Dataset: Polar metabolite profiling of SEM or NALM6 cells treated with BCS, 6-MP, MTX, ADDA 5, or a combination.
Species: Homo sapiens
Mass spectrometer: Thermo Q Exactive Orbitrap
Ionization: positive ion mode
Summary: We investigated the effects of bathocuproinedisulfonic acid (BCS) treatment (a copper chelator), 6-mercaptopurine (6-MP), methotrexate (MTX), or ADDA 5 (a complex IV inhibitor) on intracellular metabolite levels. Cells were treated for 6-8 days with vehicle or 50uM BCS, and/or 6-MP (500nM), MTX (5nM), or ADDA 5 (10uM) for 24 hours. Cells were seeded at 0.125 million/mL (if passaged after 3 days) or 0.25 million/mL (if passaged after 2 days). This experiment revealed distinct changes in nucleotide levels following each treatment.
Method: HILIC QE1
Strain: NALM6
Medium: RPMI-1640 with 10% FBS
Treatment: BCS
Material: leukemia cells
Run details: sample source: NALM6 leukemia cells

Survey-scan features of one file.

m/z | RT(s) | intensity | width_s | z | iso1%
150.066 | 409 | 1.1e5 | 27 | - | -
245.113 | 409 | 9.4e4 | 18 | - | -
84.055 | 409 | 8.8e4 | 34 | - | -
185.047 | 409 | 8.5e4 | 10 | - | -
319.004 | 411 | 7.8e5 | 16 | 1 | 11
187.071 | 411 | 7.6e5 | 24 | - | -
326.088 | 411 | 2.9e5 | 27 | - | -
395.054 | 411 | 2.5e5 | 18 | - | -
149.034 | 411 | 2.4e5 | 19 | - | -
407.020 | 411 | 2.4e5 | 42 | - | -
146.081 | 411 | 2.1e5 | 26 | - | -
173.021 | 411 | 2.1e5 | 14 | - | -
97.039 | 411 | 1.1e5 | 35 | - | -
140.070 | 411 | 1.1e5 | 18 | - | -
278.121 | 411 | 9.3e4 | 14 | - | -
163.071 | 411 | 8.1e4 | 16 | - | -
252.107 | 412 | 3.6e5 | 74 | - | -
295.113 | 412 | 1.7e5 | 90 | - | -
426.096 | 412 | 1.3e5 | 22 | - | -
332.062 | 412 | 9.5e4 | 8 | - | -
86.096 | 412 | 9.1e4 | 18 | - | -
168.076 | 414 | 3.1e5 | 42 | - | -
342.048 | 414 | 2.5e5 | 11 | - | -
160.060 | 414 | 2.5e5 | 42 | - | -
298.093 | 414 | 2.4e5 | 21 | - | -
370.043 | 414 | 2.2e5 | 24 | - | -
314.053 | 414 | 1.8e5 | 10 | - | -
338.156 | 414 | 1.7e5 | 85 | - | -
303.049 | 414 | 1.5e5 | 21 | - | -
463.118 | 414 | 1.5e5 | 27 | - | -
334.112 | 414 | 1.5e5 | 53 | - | -
305.133 | 414 | 1.3e5 | 18 | - | -
218.085 | 414 | 1.2e5 | 27 | - | -
732.551 | 414 | 1.2e5 | 24 | - | -
521.196 | 414 | 9.7e4 | 19 | - | -
249.079 | 414 | 9.6e4 | 19 | - | -
233.065 | 414 | 9.4e4 | 21 | - | -
301.048 | 417 | 9.6e4 | 11 | - | -
172.060 | 419 | 5.3e5 | 40 | - | -
746.603 | 419 | 1.2e5 | 43 | - | -
408.113 | 419 | 1.2e5 | 13 | - | -
290.268 | 419 | 9.7e4 | 24 | - | -
410.082 | 420 | 1.4e5 | 21 | - | -
135.080 | 420 | 1.2e5 | 68 | - | -
237.108 | 420 | 1.1e5 | 23 | - | -
271.092 | 422 | 3.6e5 | 32 | - | -
343.113 | 422 | 1.1e5 | 47 | - | -
262.103 | 422 | 1.0e5 | 35 | - | -
254.107 | 423 | 3.0e5 | 66 | - | -
230.113 | 423 | 1.7e5 | 40 | - | -
215.102 | 423 | 1.1e5 | 13 | - | -
217.090 | 423 | 7.5e4 | 40 | - | -
124.078 | 425 | 6.5e5 | 10 | - | -
354.083 | 425 | 2.5e5 | 29 | - | -
292.065 | 425 | 1.3e5 | 69 | - | -
177.087 | 425 | 1.1e5 | 18 | - | -
135.101 | 425 | 9.2e4 | 19 | - | -
349.087 | 425 | 7.9e4 | 13 | - | -
198.185 | 425 | 7.2e4 | 14 | - | -
359.038 | 427 | 5.5e5 | 6 | - | -
331.044 | 427 | 4.3e5 | 6 | - | -
235.092 | 427 | 4.1e5 | 42 | - | -
265.102 | 427 | 3.6e5 | 6 | - | -
272.087 | 427 | 3.6e5 | 23 | - | -
688.113 | 427 | 3.2e5 | 10 | - | -
181.060 | 427 | 1.8e5 | 88 | - | -
168.011 | 427 | 1.4e5 | 23 | - | -
513.145 | 427 | 1.3e5 | 29 | - | -
291.082 | 427 | 1.1e5 | 29 | - | -
151.050 | 427 | 1.1e5 | 42 | - | -
112.075 | 427 | 9.7e4 | 14 | - | -
374.119 | 427 | 7.3e4 | 26 | - | -
224.066 | 428 | 1.7e5 | 21 | - | -
247.139 | 428 | 1.4e5 | 14 | - | -
360.091 | 428 | 1.0e5 | 31 | - | -
397.073 | 428 | 9.6e4 | 19 | - | -
213.159 | 428 | 6.9e4 | 14 | - | -
380.118 | 430 | 1.5e5 | 43 | - | -
301.102 | 430 | 1.4e5 | 52 | - | -
308.097 | 430 | 1.3e5 | 98 | - | -
349.076 | 430 | 1.2e5 | 24 | - | -
680.478 | 430 | 1.2e5 | 51 | - | -
278.026 | 430 | 9.5e4 | 11 | - | -
304.066 | 431 | 8.7e5 | 27 | 1 | 14
261.071 | 431 | 2.1e5 | 47 | - | -
100.039 | 431 | 1.2e5 | 47 | - | -
231.061 | 431 | 8.4e4 | 8 | - | -
197.092 | 431 | 8.1e4 | 13 | - | -
333.128 | 431 | 7.9e4 | 10 | - | -
390.113 | 433 | 7.0e5 | 18 | - | -
202.034 | 433 | 6.6e5 | 32 | - | -
319.076 | 433 | 5.3e5 | 24 | - | -
190.071 | 433 | 3.6e5 | 47 | - | -
359.071 | 433 | 3.1e5 | 21 | - | -
180.086 | 433 | 2.9e5 | 35 | - | -
158.044 | 433 | 2.1e5 | 56 | - | -
319.124 | 433 | 1.7e5 | 23 | - | -
189.984 | 433 | 1.3e5 | 24 | - | -
223.092 | 433 | 1.2e5 | 32 | - | -
246.000 | 433 | 1.2e5 | 18 | - | -
282.117 | 433 | 1.1e5 | 19 | - | -
346.124 | 433 | 9.6e4 | 13 | - | -
97.076 | 433 | 9.4e4 | 23 | - | -
227.183 | 433 | 8.7e4 | 14 | - | -
344.097 | 433 | 8.1e4 | 27 | - | -
199.144 | 433 | 6.6e4 | 18 | - | -
231.097 | 435 | 7.7e5 | 32 | - | -
257.076 | 435 | 6.8e5 | 40 | - | -
227.102 | 435 | 1.6e5 | 53 | - | -
174.087 | 435 | 1.5e5 | 26 | - | -
334.075 | 435 | 1.4e5 | 26 | - | -
337.030 | 435 | 1.2e5 | 45 | - | -
291.051 | 435 | 1.0e5 | 11 | - | -
228.232 | 435 | 9.7e4 | 21 | - | -
342.082 | 435 | 9.7e4 | 16 | - | -
289.053 | 435 | 8.8e4 | 26 | - | -
171.112 | 436 | 6.8e5 | 101 | - | -
72.044 | 436 | 8.6e4 | 29 | - | -
214.032 | 438 | 2.3e5 | 31 | - | -
401.213 | 438 | 1.3e5 | 19 | - | -
152.016 | 438 | 1.1e5 | 31 | - | -
234.076 | 438 | 1.0e5 | 34 | - | -
131.085 | 438 | 8.9e4 | 13 | - | -
344.058 | 438 | 7.9e4 | 24 | - | -
219.056 | 439 | 1.5e5 | 87 | - | -
147.040 | 439 | 9.8e4 | 13 | - | -
316.113 | 439 | 8.2e4 | 11 | - | -
124.050 | 441 | 4.9e5 | 6 | - | -
375.198 | 441 | 1.3e5 | 15 | - | -
285.071 | 441 | 8.2e4 | 13 | - | -
220.081 | 443 | 4.7e5 | 92 | - | -
208.081 | 443 | 4.6e5 | 35 | - | -
183.076 | 443 | 3.6e5 | 29 | - | -
338.098 | 443 | 2.8e5 | 23 | - | -
332.146 | 443 | 1.7e5 | 24 | - | -
378.169 | 443 | 1.5e5 | 26 | - | -
378.102 | 443 | 1.4e5 | 45 | - | -
314.084 | 443 | 1.3e5 | 23 | - | -
124.070 | 443 | 1.2e5 | 34 | - | -
304.113 | 443 | 1.2e5 | 32 | - | -
314.097 | 443 | 1.0e5 | 24 | - | -
178.159 | 443 | 8.8e4 | 29 | - | -
324.092 | 443 | 8.4e4 | 21 | - | -
169.097 | 443 | 6.9e4 | 13 | - | -
150.076 | 444 | 6.5e5 | 29 | - | -
206.102 | 444 | 4.4e5 | 31 | - | -
124.123 | 444 | 3.7e5 | 32 | - | -
366.132 | 444 | 3.6e5 | 13 | - | -
232.042 | 444 | 3.5e5 | 24 | - | -
195.061 | 444 | 2.0e5 | 18 | - | -
286.103 | 444 | 1.9e5 | 21 | - | -
218.065 | 444 | 1.6e5 | 42 | - | -
209.076 | 444 | 1.6e5 | 29 | - | -
343.160 | 444 | 1.5e5 | 44 | - | -
228.086 | 444 | 1.5e5 | 11 | - | -
291.068 | 444 | 1.4e5 | 15 | - | -
194.117 | 444 | 1.4e5 | 45 | - | -
297.069 | 444 | 1.2e5 | 26 | - | -
260.087 | 444 | 1.1e5 | 16 | - | -
102.066 | 444 | 9.1e4 | 11 | - | -
147.028 | 446 | 6.3e5 | 23 | - | -
344.108 | 446 | 4.9e5 | 16 | - | -
188.055 | 446 | 4.5e5 | 29 | - | -
124.049 | 446 | 4.4e5 | 10 | - | -
190.034 | 446 | 3.9e5 | 16 | - | -
263.087 | 446 | 3.8e5 | 27 | - | -
125.092 | 446 | 2.3e5 | 24 | - | -
206.066 | 446 | 2.2e5 | 29 | - | -
318.080 | 446 | 2.2e5 | 44 | - | -
204.050 | 446 | 2.2e5 | 31 | - | -
160.024 | 446 | 1.6e5 | 21 | - | -
225.071 | 446 | 1.6e5 | 16 | - | -
233.065 | 446 | 1.4e5 | 29 | - | -
150.055 | 446 | 1.3e5 | 61 | - | -
182.044 | 446 | 1.1e5 | 34 | - | -
303.118 | 446 | 1.0e5 | 15 | - | -
100.039 | 446 | 9.9e4 | 15 | - | -
274.091 | 448 | 8.3e5 | 15 | 1 | 12
266.086 | 448 | 3.9e5 | 92 | - | -
392.118 | 448 | 3.1e5 | 35 | - | -
288.070 | 448 | 1.5e5 | 40 | - | -
340.077 | 448 | 1.2e5 | 10 | - | -
352.123 | 448 | 1.0e5 | 35 | - | -
228.050 | 448 | 9.5e4 | 13 | - | -
74.060 | 449 | 8.7e5 | 15 | - | -
114.055 | 449 | 7.6e5 | 10 | - | -
348.069 | 449 | 1.7e5 | 10 | - | -
165.113 | 449 | 8.9e4 | 15 | - | -
121.069 | 451 | 4.3e5 | 23 | - | -
411.120 | 451 | 3.7e5 | 10 | - | -
402.115 | 451 | 3.4e5 | 11 | - | -
107.065 | 451 | 3.3e5 | 19 | - | -
349.123 | 451 | 2.0e5 | 34 | - | -
258.079 | 451 | 1.7e5 | 31 | - | -
342.102 | 451 | 1.5e5 | 24 | - | -
144.029 | 451 | 1.3e5 | 31 | - | -
210.060 | 451 | 1.1e5 | 13 | - | -
347.058 | 451 | 8.8e4 | 15 | - | -
120.055 | 451 | 8.1e4 | 21 | - | -
446.052 | 452 | 6.6e5 | 13 | - | -
499.056 | 452 | 5.7e5 | 11 | - | -
197.055 | 452 | 4.2e5 | 10 | - | -
497.058 | 452 | 4.1e5 | 11 | - | -
707.074 | 452 | 3.9e5 | 13 | - | -
501.053 | 452 | 3.6e5 | 11 | - | -
391.053 | 452 | 3.3e5 | 11 | - | -
405.113 | 452 | 2.2e5 | 19 | - | -
721.053 | 452 | 2.1e5 | 18 | - | -
156.076 | 452 | 2.0e5 | 93 | - | -
275.075 | 452 | 2.0e5 | 31 | - | -
178.122 | 452 | 1.4e5 | 47 | - | -
239.138 | 452 | 1.3e5 | 95 | - | -
229.199 | 452 | 1.2e5 | 29 | - | -
495.062 | 452 | 9.8e4 | 10 | - | -
237.163 | 452 | 8.4e4 | 31 | - | -
132.081 | 454 | 8.6e5 | 16 | - | -
124.999 | 454 | 8.4e5 | 15 | - | -
258.091 | 454 | 8.1e5 | 15 | - | -
174.039 | 454 | 7.9e5 | 23 | - | -
114.055 | 454 | 7.8e5 | 13 | - | -
132.070 | 454 | 7.7e5 | 16 | - | -
336.052 | 454 | 5.7e5 | 15 | - | -
258.000 | 454 | 3.6e5 | 10 | - | -
143.056 | 454 | 3.4e5 | 15 | - | -
393.049 | 454 | 3.0e5 | 11 | - | -
170.044 | 454 | 3.0e5 | 10 | - | -
283.049 | 454 | 3.0e5 | 16 | - | -
442.059 | 454 | 2.7e5 | 15 | - | -
132.036 | 454 | 2.7e5 | 8 | - | -
503.050 | 454 | 2.5e5 | 8 | - | -
287.043 | 454 | 2.4e5 | 16 | - | -
98.984 | 454 | 2.3e5 | 13 | - | -
450.047 | 454 | 2.2e5 | 8 | - | -
499.215 | 454 | 2.0e5 | 10 | - | -
199.060 | 454 | 1.9e5 | 10 | - | -
226.083 | 454 | 1.8e5 | 19 | - | -
133.062 | 454 | 1.8e5 | 15 | - | -
181.037 | 454 | 1.6e5 | 18 | - | -
396.113 | 454 | 1.5e5 | 11 | - | -
99.068 | 454 | 1.5e5 | 10 | - | -
214.090 | 454 | 1.4e5 | 48 | - | -
393.102 | 454 | 1.2e5 | 21 | - | -
105.110 | 454 | 1.2e5 | 8 | - | -
269.106 | 454 | 1.1e5 | 32 | - | -
290.099 | 454 | 1.1e5 | 15 | - | -
406.097 | 454 | 7.7e4 | 24 | - | -
340.047 | 456 | 9.0e5 | 16 | - | -
296.097 | 456 | 5.9e5 | 15 | - | -
444.056 | 456 | 5.8e5 | 13 | - | -
123.079 | 456 | 5.5e5 | 6 | - | -
179.040 | 456 | 5.4e5 | 18 | - | -
177.043 | 456 | 5.2e5 | 16 | - | -
319.063 | 456 | 5.0e5 | 16 | - | -
305.097 | 456 | 4.4e5 | 16 | - | -
124.078 | 456 | 4.4e5 | 13 | - | -
342.043 | 456 | 3.7e5 | 16 | - | -
285.046 | 456 | 3.6e5 | 19 | - | -
115.050 | 456 | 3.2e5 | 18 | - | -
78.067 | 456 | 3.1e5 | 21 | - | -
408.113 | 456 | 3.0e5 | 24 | - | -
314.107 | 456 | 2.6e5 | 15 | - | -
293.086 | 456 | 2.1e5 | 34 | - | -
124.073 | 456 | 1.9e5 | 8 | - | -
135.095 | 456 | 1.7e5 | 18 | - | -
149.034 | 456 | 1.6e5 | 18 | - | -
261.060 | 456 | 1.4e5 | 19 | - | -
190.129 | 456 | 1.3e5 | 8 | - | -
124.039 | 456 | 1.2e5 | 92 | - | -
174.127 | 456 | 1.1e5 | 228 | - | -
315.068 | 456 | 1.1e5 | 15 | - | -
112.075 | 456 | 1.1e5 | 23 | - | -
365.118 | 456 | 1.1e5 | 15 | - | -
150.026 | 456 | 1.0e5 | 37 | - | -
186.039 | 456 | 9.9e4 | 47 | - | -
300.070 | 456 | 9.4e4 | 47 | - | -
314.098 | 456 | 8.9e4 | 10 | - | -
204.064 | 456 | 8.6e4 | 21 | - | -
132.072 | 457 | 9.0e5 | 11 | - | -
258.128 | 457 | 5.8e5 | 19 | - | -
719.056 | 457 | 5.4e5 | 13 | - | -
448.050 | 457 | 4.7e5 | 13 | - | -
132.083 | 457 | 4.2e5 | 16 | - | -
258.083 | 457 | 3.8e5 | 16 | - | -
256.103 | 457 | 3.3e5 | 21 | - | -
258.132 | 457 | 3.0e5 | 16 | - | -
132.087 | 457 | 3.0e5 | 13 | - | -
132.116 | 457 | 2.9e5 | 11 | - | -
389.179 | 457 | 2.7e5 | 10 | - | -
132.060 | 457 | 2.7e5 | 13 | - | -
132.085 | 457 | 2.3e5 | 13 | - | -
255.058 | 457 | 2.1e5 | 8 | - | -
100.082 | 457 | 1.7e5 | 39 | - | -
270.147 | 457 | 1.4e5 | 23 | - | -
350.107 | 457 | 1.4e5 | 64 | - | -
395.047 | 457 | 1.2e5 | 8 | - | -
179.044 | 457 | 1.2e5 | 32 | - | -
240.107 | 457 | 1.1e5 | 35 | - | -
141.029 | 457 | 9.3e4 | 24 | - | -
123.100 | 457 | 7.0e4 | 18 | - | -
259.107 | 459 | 7.1e5 | 15 | - | -
225.047 | 459 | 6.9e5 | 16 | - | -
159.076 | 459 | 4.6e5 | 21 | - | -
251.123 | 459 | 3.3e5 | 18 | - | -
432.143 | 459 | 1.7e5 | 16 | - | -
515.212 | 459 | 1.6e5 | 11 | - | -
296.066 | 459 | 1.6e5 | 21 | - | -
118.050 | 459 | 1.4e5 | 81 | - | -
143.045 | 460 | 2.5e5 | 60 | - | -
358.114 | 460 | 2.0e5 | 10 | - | -
309.128 | 460 | 1.9e5 | 24 | - | -
519.259 | 460 | 1.4e5 | 23 | - | -
405.208 | 460 | 1.1e5 | 13 | - | -
118.065 | 460 | 8.3e4 | 19 | - | -
123.988 | 462 | 1.3e5 | 21 | - | -
102.066 | 462 | 1.3e5 | 13 | - | -
372.093 | 462 | 1.1e5 | 16 | - | -
676.062 | 462 | 1.0e5 | 18 | - | -
323.094 | 464 | 6.4e5 | 16 | - | -
141.999 | 464 | 5.5e5 | 23 | - | -
189.196 | 464 | 3.9e5 | 23 | - | -
113.034 | 464 | 3.7e5 | 23 | - | -
284.106 | 464 | 3.3e5 | 11 | - | -
124.098 | 464 | 2.9e5 | 6 | - | -
213.047 | 464 | 2.2e5 | 10 | - | -
428.092 | 464 | 1.6e5 | 16 | - | -
82.052 | 464 | 1.5e5 | 24 | - | -
322.112 | 464 | 1.5e5 | 21 | - | -
258.143 | 464 | 1.2e5 | 10 | - | -
221.076 | 464 | 1.1e5 | 13 | - | -
503.229 | 464 | 1.1e5 | 18 | - | -
267.118 | 464 | 1.1e5 | 13 | - | -
428.384 | 464 | 9.0e4 | 21 | - | -
120.055 | 464 | 7.8e4 | 19 | - | -
734.567 | 464 | 6.3e4 | 15 | - | -
166.071 | 465 | 6.5e5 | 53 | - | -
390.059 | 465 | 1.4e5 | 21 | - | -
247.087 | 465 | 1.4e5 | 16 | - | -
97.039 | 465 | 8.2e4 | 23 | - | -
244.093 | 465 | 7.7e4 | 8 | - | -
362.083 | 467 | 2.1e5 | 11 | - | -
223.092 | 467 | 1.4e5 | 43 | - | -
173.055 | 469 | 4.5e5 | 11 | - | -
124.096 | 469 | 3.9e5 | 16 | - | -
430.108 | 469 | 3.1e5 | 18 | - | -
355.067 | 469 | 2.8e5 | 23 | - | -
334.124 | 469 | 1.6e5 | 23 | - | -
159.051 | 469 | 1.6e5 | 29 | - | -
228.110 | 469 | 1.5e5 | 15 | - | -
249.118 | 469 | 1.4e5 | 23 | - | -
383.011 | 469 | 1.3e5 | 11 | - | -
219.056 | 469 | 9.4e4 | 29 | - | -
119.045 | 469 | 8.1e4 | 6 | - | -
381.170 | 469 | 7.8e4 | 10 | - | -
353.118 | 469 | 7.8e4 | 19 | - | -
367.038 | 470 | 7.5e5 | 13 | 1 | 11
124.050 | 470 | 4.4e5 | 23 | - | -
396.113 | 470 | 1.3e5 | 13 | - | -
324.091 | 470 | 1.2e5 | 8 | - | -
164.066 | 470 | 1.1e5 | 16 | - | -
379.086 | 470 | 1.0e5 | 21 | - | -
663.452 | 470 | 7.4e4 | 13 | - | -
410.373 | 472 | 1.4e5 | 16 | - | -
251.185 | 472 | 1.1e5 | 32 | - | -
184.108 | 472 | 1.1e5 | 23 | - | -
272.076 | 472 | 1.0e5 | 19 | - | -
267.083 | 472 | 9.0e4 | 15 | - | -
144.138 | 472 | 8.7e4 | 19 | - | -
114.066 | 473 | 7.8e5 | 93 | - | -
706.008 | 473 | 3.7e5 | 16 | - | -
205.191 | 473 | 2.2e5 | 60 | - | -
461.358 | 473 | 1.8e5 | 13 | - | -
386.162 | 473 | 1.7e5 | 24 | - | -
680.479 | 473 | 1.4e5 | 21 | - | -
436.222 | 473 | 1.1e5 | 21 | - | -
184.180 | 473 | 9.8e4 | 24 | - | -
239.148 | 473 | 9.8e4 | 27 | - | -
135.055 | 473 | 8.7e4 | 10 | - | -
234.148 | 473 | 8.6e4 | 18 | - | -
176.139 | 473 | 7.6e4 | 13 | - | -
186.039 | 473 | 6.4e4 | 14 | - | -
374.130 | 475 | 1.6e5 | 19 | - | -
370.052 | 475 | 1.4e5 | 11 | - | -
228.232 | 475 | 1.4e5 | 18 | - | -
337.135 | 475 | 1.2e5 | 13 | - | -
420.318 | 475 | 1.1e5 | 10 | - | -
338.156 | 475 | 1.1e5 | 23 | - | -
191.040 | 477 | 1.6e5 | 11 | - | -
393.289 | 477 | 7.3e4 | 16 | - | -
243.097 | 478 | 3.3e5 | 24 | - | -
207.097 | 478 | 1.1e5 | 19 | - | -
99.068 | 478 | 9.6e4 | 14 | - | -
154.097 | 478 | 8.4e4 | 14 | - | -
686.097 | 480 | 2.3e5 | 14 | - | -
73.790 | 480 | 2.0e5 | 14 | - | -
542.067 | 480 | 1.8e5 | 13 | - | -
73.789 | 480 | 1.5e5 | 11 | - | -
350.157 | 480 | 9.5e4 | 18 | - | -
362.156 | 480 | 9.3e4 | 22 | - | -
147.068 | 481 | 5.6e5 | 13 | - | -
521.993 | 481 | 4.3e5 | 10 | - | -
